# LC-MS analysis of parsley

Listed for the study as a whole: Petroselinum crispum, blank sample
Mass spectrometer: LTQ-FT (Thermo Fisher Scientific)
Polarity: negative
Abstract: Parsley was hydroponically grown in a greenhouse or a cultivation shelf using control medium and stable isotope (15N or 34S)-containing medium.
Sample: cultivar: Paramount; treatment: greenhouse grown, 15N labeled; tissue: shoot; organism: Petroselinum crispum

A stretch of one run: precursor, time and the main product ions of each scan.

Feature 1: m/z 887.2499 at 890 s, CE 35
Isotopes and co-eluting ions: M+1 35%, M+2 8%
382.972 = 4
513.508 = 3
545.102 = 8
585.285 = 7
643.470 = 5
645.216 = 100
715.485 = 4
773.490 = 13
797.069 = 5
825.207 = 5

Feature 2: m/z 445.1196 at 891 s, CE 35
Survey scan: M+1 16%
203.073 = 100
383.162 = 2
427.088 = 3

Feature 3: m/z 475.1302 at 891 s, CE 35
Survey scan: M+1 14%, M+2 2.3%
222.154 = 30
284.102 = 28
345.878 = 100
372.129 = 38
385.941 = 37
400.115 = 61
439.458 = 40
457.295 = 33
458.030 = 67
460.481 = 28

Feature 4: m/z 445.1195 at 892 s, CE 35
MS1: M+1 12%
202.974 = 100
309.046 = 4

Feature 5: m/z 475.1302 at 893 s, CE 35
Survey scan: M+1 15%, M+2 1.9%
134.032 = 36
203.833 = 70
327.812 = 32
341.832 = 96
357.247 = 26
386.258 = 37
388.354 = 53
428.373 = 75
432.104 = 29
458.255 = 100

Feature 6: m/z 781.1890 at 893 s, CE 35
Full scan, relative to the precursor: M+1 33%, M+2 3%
438.880 = 78
514.936 = 27
605.137 = 100
645.426 = 62
648.993 = 27
719.909 = 29
721.342 = 46
738.202 = 41
748.297 = 45
763.223 = 30

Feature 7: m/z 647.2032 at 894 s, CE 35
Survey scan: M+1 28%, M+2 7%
265.199 = 24
305.142 = 11
379.255 = 11
397.190 = 22
415.249 = 30
555.200 = 11
586.139 = 23
587.230 = 100
605.168 = 96
615.339 = 45

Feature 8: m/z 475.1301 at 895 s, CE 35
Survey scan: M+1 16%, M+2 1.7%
194.908 = 20
284.021 = 15
300.078 = 44
310.290 = 31
327.943 = 12
328.965 = 24
341.918 = 100
432.426 = 32
458.187 = 47
460.139 = 17

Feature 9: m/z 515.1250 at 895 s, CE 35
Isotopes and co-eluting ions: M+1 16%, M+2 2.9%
189.113 = 9
265.106 = 17
322.791 = 19
341.132 = 22
342.871 = 17
380.859 = 100
437.366 = 12
455.361 = 31
471.459 = 10
473.123 = 30

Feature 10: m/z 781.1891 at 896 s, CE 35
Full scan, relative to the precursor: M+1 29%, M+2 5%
421.118 = 20
439.145 = 100
548.206 = 22
601.024 = 12
605.148 = 47
645.268 = 79
683.429 = 11
720.332 = 19
721.052 = 46
736.211 = 17

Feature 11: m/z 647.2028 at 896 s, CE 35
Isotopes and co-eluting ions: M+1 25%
265.204 = 19
305.053 = 9
397.179 = 17
415.158 = 29
529.075 = 11
555.198 = 9
573.213 = 10
587.307 = 87
605.300 = 100
615.331 = 49

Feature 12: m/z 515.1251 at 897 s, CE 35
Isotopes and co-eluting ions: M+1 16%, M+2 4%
173.091 = 19
265.270 = 21
310.998 = 7
341.309 = 46
367.095 = 11
381.145 = 100
453.132 = 12
455.164 = 44
473.181 = 38
482.964 = 12

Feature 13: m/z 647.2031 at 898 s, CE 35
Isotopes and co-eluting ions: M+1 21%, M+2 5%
265.187 = 16
283.132 = 9
305.145 = 12
379.195 = 11
397.211 = 23
415.219 = 37
586.156 = 13
587.334 = 86
605.237 = 100
615.309 = 54

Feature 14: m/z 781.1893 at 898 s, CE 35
394.964 = 23
399.249 = 12
436.826 = 15
439.027 = 70
516.973 = 16
605.082 = 35
645.317 = 100
647.230 = 27
648.174 = 10
731.057 = 12

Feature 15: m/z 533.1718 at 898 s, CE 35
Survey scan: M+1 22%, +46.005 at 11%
191.001 = 100
368.946 = 2
435.094 = 3

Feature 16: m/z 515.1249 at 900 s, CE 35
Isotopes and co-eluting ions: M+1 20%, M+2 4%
338.915 = 10
341.215 = 49
343.165 = 18
380.980 = 100
384.985 = 11
453.338 = 12
455.208 = 47
473.358 = 11
483.339 = 17
485.149 = 14

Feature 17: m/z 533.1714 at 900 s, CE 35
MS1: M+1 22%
191.043 = 100
396.931 = 2
399.122 = 2

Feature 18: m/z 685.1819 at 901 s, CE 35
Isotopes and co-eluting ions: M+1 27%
303.079 = 4
321.090 = 8
343.020 = 27
345.099 = 5
362.911 = 3
521.222 = 15
539.139 = 8
581.226 = 20
625.250 = 10
667.164 = 100

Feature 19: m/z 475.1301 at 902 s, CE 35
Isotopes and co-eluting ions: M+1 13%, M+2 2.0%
133.081 = 31
241.216 = 59
301.005 = 18
333.105 = 34
341.117 = 100
352.074 = 72
390.758 = 23
431.195 = 31
456.148 = 57
457.231 = 75

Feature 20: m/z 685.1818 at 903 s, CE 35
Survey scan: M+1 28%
303.074 = 6
321.109 = 7
343.055 = 22
345.031 = 6
363.099 = 7
521.195 = 18
539.122 = 10
581.241 = 20
625.203 = 15
667.135 = 100

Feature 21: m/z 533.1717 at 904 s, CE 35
191.009 = 100
399.159 = 2

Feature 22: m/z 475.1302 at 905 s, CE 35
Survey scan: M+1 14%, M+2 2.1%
133.053 = 64
239.140 = 14
341.072 = 33
355.153 = 14
377.022 = 20
385.395 = 14
413.009 = 14
445.394 = 16
456.854 = 100
459.383 = 22

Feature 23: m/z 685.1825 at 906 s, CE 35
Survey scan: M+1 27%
303.091 = 4
321.149 = 6
343.045 = 24
344.954 = 10
363.156 = 4
521.209 = 22
539.004 = 7
581.121 = 15
625.226 = 16
667.208 = 100

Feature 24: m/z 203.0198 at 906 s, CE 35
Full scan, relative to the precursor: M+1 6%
69.010 = 35
72.984 = 7
87.000 = 11
96.939 = 100
112.917 = 6
115.005 = 43
129.055 = 11
140.996 = 78
158.909 = 13
185.047 = 18

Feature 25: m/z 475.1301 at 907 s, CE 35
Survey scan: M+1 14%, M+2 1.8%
132.978 = 33
313.091 = 14
323.792 = 8
341.228 = 36
381.462 = 11
420.038 = 8
428.709 = 8
456.430 = 13
457.043 = 100
457.688 = 10

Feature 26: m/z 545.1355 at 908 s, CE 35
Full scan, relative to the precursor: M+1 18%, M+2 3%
203.120 = 100
333.104 = 2
351.422 = 3
363.305 = 4
413.219 = 5
431.177 = 4
481.568 = 7
526.453 = 2

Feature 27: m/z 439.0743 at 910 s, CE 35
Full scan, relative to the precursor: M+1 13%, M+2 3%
191.005 = 31
244.931 = 9
259.138 = 42
276.997 = 21
304.909 = 100
335.031 = 54
341.128 = 25
377.215 = 8
378.920 = 12
421.065 = 17

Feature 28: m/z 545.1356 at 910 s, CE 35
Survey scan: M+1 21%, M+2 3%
202.965 = 100
295.220 = 3
341.291 = 3
362.914 = 3
370.982 = 3
411.057 = 3
413.093 = 4
425.105 = 4
447.109 = 5
498.912 = 6

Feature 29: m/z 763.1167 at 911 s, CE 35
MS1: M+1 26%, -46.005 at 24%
317.076 = 13
377.351 = 5
384.984 = 28
403.294 = 14
420.963 = 100
502.905 = 8
571.164 = 22
591.147 = 10
611.500 = 8
664.979 = 9

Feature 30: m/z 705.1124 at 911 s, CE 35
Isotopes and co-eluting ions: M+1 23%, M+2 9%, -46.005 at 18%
258.944 = 40
363.070 = 77
458.807 = 18
495.112 = 16
500.784 = 8
503.398 = 13
513.025 = 100
567.525 = 10
571.315 = 14
634.055 = 12

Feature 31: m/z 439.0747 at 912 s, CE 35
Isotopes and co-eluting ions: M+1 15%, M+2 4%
191.096 = 17
228.881 = 6
259.085 = 15
305.037 = 100
309.358 = 10
316.925 = 14
335.015 = 49
341.007 = 43
376.964 = 13
421.089 = 39

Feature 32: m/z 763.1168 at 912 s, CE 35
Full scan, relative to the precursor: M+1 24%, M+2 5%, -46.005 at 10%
299.121 = 24
317.024 = 27
385.261 = 6
421.045 = 100
497.083 = 10
570.816 = 13
591.494 = 12
629.165 = 12
664.608 = 22
665.401 = 5

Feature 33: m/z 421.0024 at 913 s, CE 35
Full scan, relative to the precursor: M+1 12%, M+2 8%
190.978 = 100
316.986 = 5
403.040 = 6

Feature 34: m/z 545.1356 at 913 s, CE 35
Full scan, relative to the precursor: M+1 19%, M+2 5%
203.043 = 100
333.107 = 5
342.850 = 5
352.933 = 9
409.465 = 8
411.133 = 14
446.792 = 11
480.980 = 7
526.728 = 8
527.977 = 11

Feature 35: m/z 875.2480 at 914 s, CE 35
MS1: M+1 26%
386.815 = 20
644.730 = 53
645.348 = 100
701.104 = 42
777.021 = 69

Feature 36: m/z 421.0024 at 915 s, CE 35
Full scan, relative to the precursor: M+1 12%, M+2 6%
190.990 = 100
316.959 = 5
403.160 = 4

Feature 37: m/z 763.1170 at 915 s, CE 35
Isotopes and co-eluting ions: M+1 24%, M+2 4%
316.991 = 6
403.165 = 7
421.020 = 100
570.975 = 16
587.285 = 6
591.309 = 13
645.133 = 8
662.247 = 13
664.356 = 8
700.694 = 7

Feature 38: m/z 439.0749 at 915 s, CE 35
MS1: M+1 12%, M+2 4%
191.028 = 57
259.108 = 27
304.961 = 100
334.980 = 70
341.190 = 59
376.950 = 31
379.253 = 15
387.228 = 15
405.463 = 14
421.038 = 92

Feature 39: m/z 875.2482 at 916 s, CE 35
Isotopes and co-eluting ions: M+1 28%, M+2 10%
603.779 = 18
609.251 = 19
645.570 = 71
741.285 = 100
777.200 = 34

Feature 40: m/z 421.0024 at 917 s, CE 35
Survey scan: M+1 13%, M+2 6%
191.000 = 100
317.004 = 4
403.080 = 5

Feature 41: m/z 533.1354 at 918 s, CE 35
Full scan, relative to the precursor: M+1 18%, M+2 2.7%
191.109 = 93
192.081 = 75
324.001 = 11
332.091 = 9
341.874 = 17
343.078 = 6
359.902 = 7
418.160 = 5
435.983 = 100
515.840 = 21

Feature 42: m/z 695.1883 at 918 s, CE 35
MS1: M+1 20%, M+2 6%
280.968 = 16
302.896 = 9
323.294 = 31
351.037 = 10
352.859 = 34
412.799 = 18
491.102 = 14
503.088 = 21
561.100 = 45
596.835 = 100

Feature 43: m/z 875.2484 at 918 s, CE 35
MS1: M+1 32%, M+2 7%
447.152 = 41
633.119 = 22
645.405 = 100
661.251 = 25
682.856 = 43
741.013 = 54
777.326 = 48

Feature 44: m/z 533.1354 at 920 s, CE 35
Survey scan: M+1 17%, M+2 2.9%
191.096 = 33
192.051 = 33
251.980 = 4
307.283 = 8
341.752 = 25
352.947 = 6
358.032 = 7
435.847 = 100
473.931 = 15
501.441 = 6

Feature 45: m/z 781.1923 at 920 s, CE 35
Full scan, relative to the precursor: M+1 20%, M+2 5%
246.987 = 9
317.240 = 7
335.036 = 8
379.011 = 7
420.017 = 7
436.812 = 8
439.074 = 100
550.840 = 5
589.180 = 48
683.381 = 27

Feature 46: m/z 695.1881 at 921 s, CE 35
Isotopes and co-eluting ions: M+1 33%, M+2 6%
352.756 = 23
429.124 = 12
502.047 = 30
503.029 = 100
512.923 = 44
596.922 = 47
631.260 = 14
676.699 = 33

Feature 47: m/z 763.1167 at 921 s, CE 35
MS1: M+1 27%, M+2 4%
403.304 = 15
420.994 = 16
422.005 = 100
512.981 = 8
533.886 = 12
570.851 = 10
571.916 = 8
665.705 = 8
699.079 = 9
720.984 = 10

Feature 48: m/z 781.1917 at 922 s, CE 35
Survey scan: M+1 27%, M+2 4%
231.158 = 9
335.118 = 23
351.330 = 5
438.970 = 100
514.947 = 5
589.061 = 32
604.980 = 21
614.864 = 20
749.162 = 12
762.843 = 21

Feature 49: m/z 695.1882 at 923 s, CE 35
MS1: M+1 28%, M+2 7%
357.338 = 17
502.780 = 100
512.904 = 50
514.843 = 24
560.678 = 59
567.357 = 24
597.044 = 11
658.516 = 16

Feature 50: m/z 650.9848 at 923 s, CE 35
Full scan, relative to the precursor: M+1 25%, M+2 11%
459.083 = 100

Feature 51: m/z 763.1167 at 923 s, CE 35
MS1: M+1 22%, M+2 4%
319.947 = 79
421.051 = 66
421.983 = 73
571.620 = 60
589.792 = 48
666.563 = 100

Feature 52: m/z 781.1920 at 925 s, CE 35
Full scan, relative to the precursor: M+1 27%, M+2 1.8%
402.826 = 10
421.047 = 7
439.072 = 100
551.343 = 14
588.767 = 27
604.713 = 31
645.239 = 11
678.161 = 6
682.897 = 11
763.934 = 7

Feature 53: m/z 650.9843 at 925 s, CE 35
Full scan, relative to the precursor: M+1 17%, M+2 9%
458.936 = 100

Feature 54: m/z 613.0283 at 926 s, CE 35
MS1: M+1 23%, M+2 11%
403.117 = 6
421.070 = 100

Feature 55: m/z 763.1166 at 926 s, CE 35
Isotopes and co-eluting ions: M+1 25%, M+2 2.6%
259.131 = 14
402.921 = 80
404.237 = 32
421.394 = 44
422.232 = 78
571.602 = 100
702.799 = 34

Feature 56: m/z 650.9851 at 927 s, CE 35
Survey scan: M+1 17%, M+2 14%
440.977 = 2
459.040 = 100

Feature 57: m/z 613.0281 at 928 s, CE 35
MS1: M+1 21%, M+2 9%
403.061 = 4
421.011 = 100

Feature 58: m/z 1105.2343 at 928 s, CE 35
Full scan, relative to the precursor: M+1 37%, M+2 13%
788.738 = 20
915.721 = 100
1085.429 = 18

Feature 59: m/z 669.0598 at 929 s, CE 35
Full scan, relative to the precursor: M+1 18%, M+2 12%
191.101 = 10
316.072 = 5
326.830 = 40
359.042 = 7
474.555 = 4
475.983 = 6
476.930 = 100
493.062 = 4
535.354 = 6
545.061 = 9

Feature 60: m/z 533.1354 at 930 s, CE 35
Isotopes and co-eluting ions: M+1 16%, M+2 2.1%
191.087 = 100
359.320 = 2
371.181 = 2
432.966 = 4
435.991 = 5
444.978 = 4
489.334 = 4

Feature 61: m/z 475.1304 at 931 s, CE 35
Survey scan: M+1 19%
132.847 = 9
324.855 = 5
340.921 = 21
370.935 = 33
385.109 = 7
394.783 = 11
403.072 = 5
413.052 = 27
438.710 = 5
456.953 = 100

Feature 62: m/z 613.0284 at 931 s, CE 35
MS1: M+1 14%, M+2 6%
403.102 = 5
421.002 = 100

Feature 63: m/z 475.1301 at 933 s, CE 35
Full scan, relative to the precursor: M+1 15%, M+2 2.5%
281.090 = 3
341.169 = 17
371.045 = 23
385.037 = 3
385.819 = 3
412.939 = 35
415.433 = 4
438.814 = 10
441.711 = 2
457.023 = 100

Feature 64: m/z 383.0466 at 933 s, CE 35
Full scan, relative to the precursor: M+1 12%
190.952 = 100
209.231 = 5
285.215 = 10
305.230 = 7
323.171 = 70
339.102 = 5
341.204 = 93
347.340 = 10
349.069 = 11
364.954 = 11

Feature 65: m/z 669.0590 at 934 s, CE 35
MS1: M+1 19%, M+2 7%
191.015 = 16
324.938 = 7
326.263 = 13
327.044 = 82
386.879 = 4
430.990 = 3
459.136 = 18
474.995 = 14
476.992 = 100
492.838 = 3

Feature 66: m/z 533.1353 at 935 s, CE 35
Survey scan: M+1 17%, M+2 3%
191.095 = 100
429.213 = 2
515.067 = 5

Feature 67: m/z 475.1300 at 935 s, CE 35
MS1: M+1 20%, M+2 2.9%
133.065 = 5
324.706 = 3
341.065 = 8
368.656 = 3
370.972 = 30
402.978 = 3
412.942 = 20
430.899 = 7
439.007 = 11
456.934 = 100

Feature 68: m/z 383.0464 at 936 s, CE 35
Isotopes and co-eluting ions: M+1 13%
191.046 = 100
200.898 = 20
224.257 = 16
278.813 = 18
292.829 = 16
323.215 = 70
330.353 = 19
341.136 = 90
347.081 = 22
365.236 = 47

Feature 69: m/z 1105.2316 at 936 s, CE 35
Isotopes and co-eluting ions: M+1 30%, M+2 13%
791.044 = 100
1043.780 = 56
1086.129 = 65

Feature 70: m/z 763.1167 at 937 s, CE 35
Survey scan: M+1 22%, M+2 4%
258.998 = 5
403.058 = 3
421.044 = 100
551.384 = 4
591.404 = 5
627.656 = 3
664.796 = 5
665.442 = 3

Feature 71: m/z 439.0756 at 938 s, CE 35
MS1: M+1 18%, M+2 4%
190.958 = 38
229.026 = 14
231.033 = 13
241.101 = 8
259.070 = 13
333.935 = 8
334.921 = 100
402.812 = 8
420.469 = 15
421.133 = 43

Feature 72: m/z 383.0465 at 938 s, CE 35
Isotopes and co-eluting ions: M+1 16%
190.996 = 45
235.295 = 22
245.141 = 19
267.224 = 11
269.222 = 9
278.972 = 14
295.250 = 8
323.117 = 100
341.120 = 73
347.672 = 11

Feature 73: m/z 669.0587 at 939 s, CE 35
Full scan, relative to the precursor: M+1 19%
191.095 = 8
324.267 = 5
326.966 = 53
459.020 = 6
475.443 = 8
476.911 = 100
544.954 = 4
589.097 = 4
609.110 = 5
650.814 = 6

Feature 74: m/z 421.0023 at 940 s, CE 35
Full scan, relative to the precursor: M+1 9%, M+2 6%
191.011 = 100
402.930 = 4

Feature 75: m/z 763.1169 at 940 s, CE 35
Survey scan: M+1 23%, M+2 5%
255.053 = 15
259.077 = 14
359.363 = 9
403.071 = 11
421.084 = 100
501.403 = 8
745.307 = 10

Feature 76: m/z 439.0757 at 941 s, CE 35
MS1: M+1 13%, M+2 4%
191.039 = 32
230.168 = 12
231.012 = 16
241.097 = 11
333.029 = 25
333.928 = 20
335.019 = 100
341.239 = 15
420.364 = 21
421.014 = 51

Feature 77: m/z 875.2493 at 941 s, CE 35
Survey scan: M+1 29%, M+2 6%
488.794 = 33
533.433 = 55
535.043 = 26
645.209 = 72
854.480 = 100

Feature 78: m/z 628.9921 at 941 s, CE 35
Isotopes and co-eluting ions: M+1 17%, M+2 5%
229.001 = 4
287.070 = 5
332.827 = 7
437.001 = 100
610.876 = 3

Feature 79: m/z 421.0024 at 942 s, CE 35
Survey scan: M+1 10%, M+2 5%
190.995 = 100
403.083 = 4

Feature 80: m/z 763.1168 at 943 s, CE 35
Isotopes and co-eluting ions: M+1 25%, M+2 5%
402.981 = 22
421.136 = 100
490.839 = 6
545.438 = 7
570.042 = 11
570.817 = 15
591.241 = 9
607.471 = 11
662.440 = 16
744.960 = 10

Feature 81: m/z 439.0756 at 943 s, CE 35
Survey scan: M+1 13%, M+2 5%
190.999 = 24
230.812 = 7
259.208 = 14
304.936 = 18
316.935 = 9
335.036 = 100
341.216 = 10
393.161 = 4
402.902 = 10
420.855 = 31

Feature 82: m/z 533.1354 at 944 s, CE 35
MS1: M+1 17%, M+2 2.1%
168.008 = 4
191.010 = 48
192.016 = 33
237.969 = 5
324.067 = 8
341.860 = 36
436.007 = 100
497.758 = 10
515.556 = 4
516.235 = 4

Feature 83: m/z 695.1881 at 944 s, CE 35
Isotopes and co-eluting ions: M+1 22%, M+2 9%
335.054 = 24
353.305 = 24
422.734 = 64
437.288 = 71
465.324 = 37
502.954 = 34
512.772 = 23
581.419 = 100
630.869 = 49

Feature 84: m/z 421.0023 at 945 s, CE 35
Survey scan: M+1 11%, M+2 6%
190.969 = 100
402.941 = 5

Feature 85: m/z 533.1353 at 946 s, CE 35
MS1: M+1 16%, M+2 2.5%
191.158 = 72
192.195 = 58
301.031 = 5
303.975 = 8
322.022 = 4
340.905 = 3
342.023 = 86
435.945 = 100
516.502 = 9
517.118 = 3

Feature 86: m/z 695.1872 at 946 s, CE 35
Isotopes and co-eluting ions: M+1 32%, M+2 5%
311.348 = 84
436.703 = 53
491.354 = 38
500.378 = 70
502.872 = 31
561.525 = 49
596.758 = 100

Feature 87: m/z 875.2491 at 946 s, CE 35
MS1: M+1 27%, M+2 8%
645.207 = 100
776.537 = 37
830.129 = 32

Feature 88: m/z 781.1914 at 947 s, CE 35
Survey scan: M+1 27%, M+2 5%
231.089 = 7
271.162 = 4
290.974 = 5
438.953 = 100
493.122 = 6
587.165 = 8
589.015 = 21
643.262 = 4

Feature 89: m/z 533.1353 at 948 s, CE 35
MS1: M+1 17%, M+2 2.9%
191.170 = 58
192.087 = 25
237.954 = 5
330.382 = 3
341.799 = 66
357.954 = 4
361.251 = 6
365.074 = 5
436.040 = 100
470.921 = 4

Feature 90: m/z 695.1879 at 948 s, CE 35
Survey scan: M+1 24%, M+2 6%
385.143 = 59
442.852 = 34
464.867 = 33
500.956 = 100
561.130 = 52
593.947 = 34
596.673 = 28

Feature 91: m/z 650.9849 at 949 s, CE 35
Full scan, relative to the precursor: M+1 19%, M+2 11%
191.046 = 2
458.993 = 100

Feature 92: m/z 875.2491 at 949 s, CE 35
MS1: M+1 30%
320.994 = 66
683.209 = 100

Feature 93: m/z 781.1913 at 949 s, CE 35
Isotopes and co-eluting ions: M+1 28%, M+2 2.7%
273.101 = 15
316.903 = 17
334.847 = 11
437.004 = 14
438.807 = 100
589.158 = 15
739.063 = 24

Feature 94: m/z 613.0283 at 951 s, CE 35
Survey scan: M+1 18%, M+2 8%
403.168 = 4
421.031 = 100

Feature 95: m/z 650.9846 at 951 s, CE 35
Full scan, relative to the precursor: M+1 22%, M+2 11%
458.999 = 100

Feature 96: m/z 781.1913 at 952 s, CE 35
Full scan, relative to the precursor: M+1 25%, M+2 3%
246.858 = 7
316.976 = 7
334.946 = 39
402.801 = 4
421.288 = 7
437.043 = 24
438.863 = 100
588.379 = 7
589.222 = 4
683.214 = 10

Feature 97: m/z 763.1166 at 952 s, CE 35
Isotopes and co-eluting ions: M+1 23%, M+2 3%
318.034 = 76
497.024 = 85
535.275 = 95
666.003 = 100

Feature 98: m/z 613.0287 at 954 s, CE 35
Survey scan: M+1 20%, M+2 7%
316.878 = 3
402.951 = 5
421.080 = 100

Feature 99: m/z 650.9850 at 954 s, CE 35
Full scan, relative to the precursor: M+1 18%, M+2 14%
459.038 = 100

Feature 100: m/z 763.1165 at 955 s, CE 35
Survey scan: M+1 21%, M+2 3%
318.007 = 100
422.188 = 87
592.001 = 70
592.763 = 67
629.863 = 48
660.822 = 98

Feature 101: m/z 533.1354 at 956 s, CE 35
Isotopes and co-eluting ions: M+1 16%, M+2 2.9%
173.108 = 2
191.069 = 100
429.187 = 2

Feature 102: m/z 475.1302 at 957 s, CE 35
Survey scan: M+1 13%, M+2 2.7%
281.124 = 4
341.058 = 9
370.969 = 20
384.735 = 4
395.114 = 5
412.498 = 10
413.139 = 11
430.839 = 13
438.952 = 3
456.951 = 100

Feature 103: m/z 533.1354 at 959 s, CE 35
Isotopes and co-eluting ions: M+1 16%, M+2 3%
191.028 = 100
514.966 = 2

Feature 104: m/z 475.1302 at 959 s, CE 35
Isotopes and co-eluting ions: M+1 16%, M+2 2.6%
341.051 = 6
370.996 = 5
385.053 = 15
413.039 = 25
439.223 = 9
456.964 = 100

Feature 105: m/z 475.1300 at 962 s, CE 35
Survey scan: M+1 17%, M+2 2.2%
329.143 = 3
341.039 = 9
369.096 = 4
370.915 = 13
385.352 = 3
412.980 = 17
438.953 = 4
456.845 = 100
457.675 = 2

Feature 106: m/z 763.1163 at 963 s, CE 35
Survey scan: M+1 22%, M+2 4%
403.013 = 6
421.003 = 100
485.006 = 10
673.267 = 11

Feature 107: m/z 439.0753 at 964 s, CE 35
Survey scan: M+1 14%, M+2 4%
191.033 = 33
241.154 = 12
258.977 = 11
305.073 = 53
319.220 = 7
333.038 = 22
335.061 = 100
341.247 = 29
402.925 = 6
420.935 = 23

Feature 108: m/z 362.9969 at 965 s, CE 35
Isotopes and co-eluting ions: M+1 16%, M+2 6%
110.964 = 7
133.044 = 5
191.012 = 100
259.068 = 13
302.957 = 5
345.034 = 11

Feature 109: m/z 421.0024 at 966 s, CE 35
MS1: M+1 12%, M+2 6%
190.993 = 100
317.060 = 4
402.969 = 5

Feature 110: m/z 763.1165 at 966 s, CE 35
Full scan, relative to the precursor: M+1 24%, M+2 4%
273.207 = 4
421.000 = 100
437.022 = 6
571.071 = 6
591.408 = 14
629.274 = 12
664.743 = 11

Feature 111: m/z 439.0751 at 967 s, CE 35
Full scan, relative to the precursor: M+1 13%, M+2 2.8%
191.057 = 56
209.081 = 9
231.211 = 19
258.927 = 13
277.092 = 11
305.105 = 70
332.801 = 9
334.910 = 100
341.186 = 12
420.900 = 58

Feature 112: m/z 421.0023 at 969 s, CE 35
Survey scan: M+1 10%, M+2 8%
191.016 = 100
317.039 = 3
403.007 = 6

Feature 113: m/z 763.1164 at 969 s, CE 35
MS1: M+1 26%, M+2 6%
377.233 = 5
402.967 = 19
420.935 = 100
571.064 = 24
591.584 = 19
663.574 = 7

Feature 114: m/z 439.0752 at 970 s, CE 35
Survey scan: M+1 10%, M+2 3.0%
191.061 = 65
229.059 = 17
230.999 = 19
259.206 = 23
276.999 = 29
305.059 = 86
315.074 = 16
335.108 = 100
341.171 = 51
420.964 = 69

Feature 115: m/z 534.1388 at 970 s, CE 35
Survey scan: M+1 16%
191.119 = 100
192.104 = 39
237.898 = 4
283.045 = 6
324.123 = 17
332.022 = 4
341.783 = 36
385.959 = 9
430.030 = 10
435.942 = 100

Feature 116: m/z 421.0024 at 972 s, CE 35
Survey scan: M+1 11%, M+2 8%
191.046 = 100
317.007 = 5
402.940 = 7

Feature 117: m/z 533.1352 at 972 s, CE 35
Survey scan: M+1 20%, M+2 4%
190.093 = 4
191.105 = 100
192.109 = 48
310.049 = 3
341.800 = 60
357.933 = 14
398.883 = 4
435.946 = 81
446.001 = 3
449.199 = 7

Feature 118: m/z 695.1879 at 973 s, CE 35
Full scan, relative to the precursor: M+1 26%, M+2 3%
275.197 = 6
281.208 = 6
350.937 = 17
353.260 = 13
503.096 = 100
560.787 = 8
607.029 = 26
631.090 = 29
677.142 = 9
